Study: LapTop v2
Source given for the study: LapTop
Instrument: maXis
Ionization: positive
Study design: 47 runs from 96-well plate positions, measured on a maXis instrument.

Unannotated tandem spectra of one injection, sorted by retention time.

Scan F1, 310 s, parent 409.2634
major at m/z 407.2438	319.1502	299.0676	255.1236	246.1142	238.1437	235.1428	227.0627	217.0741	207.0696	191.1518	125.0839	104.0595	95.0906.

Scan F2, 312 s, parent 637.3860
major at m/z 635.3723	449.2105	432.2907	419.2383	335.1834	227.1232	153.0952	105.0717.
moderate at m/z 435.2365	265.1446	213.1311	203.1481	187.1492	93.0674.

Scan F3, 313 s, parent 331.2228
major at m/z 329.1820	306.8518	286.1595	226.1558	214.0786	195.0842	176.0685	167.1369	165.0585	147.0849	135.0448	116.0610	109.0970	96.9986.

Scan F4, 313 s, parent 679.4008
major at m/z 677.4249	677.3906	677.3479	676.4343	563.3568	491.2227	437.2122	377.2324	377.1910	227.1321	175.1462	163.1124	161.0937	145.1001.

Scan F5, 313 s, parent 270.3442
major at m/z 158.1917.
moderate at m/z 268.1625	258.0670	197.0500	178.0503	168.0740	163.1505	159.1867	158.1101	156.1758	155.0902	146.9041	95.0946	93.9404.

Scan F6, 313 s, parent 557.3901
major at m/z 555.3472	555.2893	419.2360	345.2008	331.1856	223.1351	193.1117	157.0980	151.1095	149.0920	129.0673	125.0929	125.0606	109.1000.

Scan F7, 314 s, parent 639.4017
major at m/z 637.3268	452.2375	451.2318	437.2107	211.0952.
moderate at m/z 636.3837	227.1274	215.1391	173.0959	171.1013	161.0954	145.1004	137.0937	125.0955.

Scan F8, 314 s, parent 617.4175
major at m/z 429.2484	415.2366	227.1280.
moderate at m/z 615.3433	599.3527	411.2394	397.2245	241.1415	228.1301	185.1172	171.1023	125.0962	121.1004	109.0997.

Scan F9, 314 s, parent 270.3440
major at m/z 210.9827	175.1489	158.1932	156.1741	150.9177	141.0788	85.8890.
moderate at m/z 171.1247	167.8319	159.1979	135.0542	133.1245	131.0790	101.0611.

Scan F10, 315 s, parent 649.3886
major at m/z 647.4042	646.4077	333.2039	209.0820	109.0634.
moderate at m/z 461.2117	333.1698	249.1082	235.0910	213.1170	193.1199	171.1065	125.0964	109.1011.

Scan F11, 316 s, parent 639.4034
major at m/z 637.3810	637.3225	452.2290	451.2287	449.2095	437.2130	227.1324	211.0944.
moderate at m/z 421.2213	207.1130	137.0928	125.0982	125.0573	107.0793.

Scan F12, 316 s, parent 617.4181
major at m/z 615.3492	415.2353	411.2372	277.1776	228.1358	227.1286	185.1202	171.1024	125.0960	107.0855.
moderate at m/z 351.2106	291.1586	283.0160	241.1440.
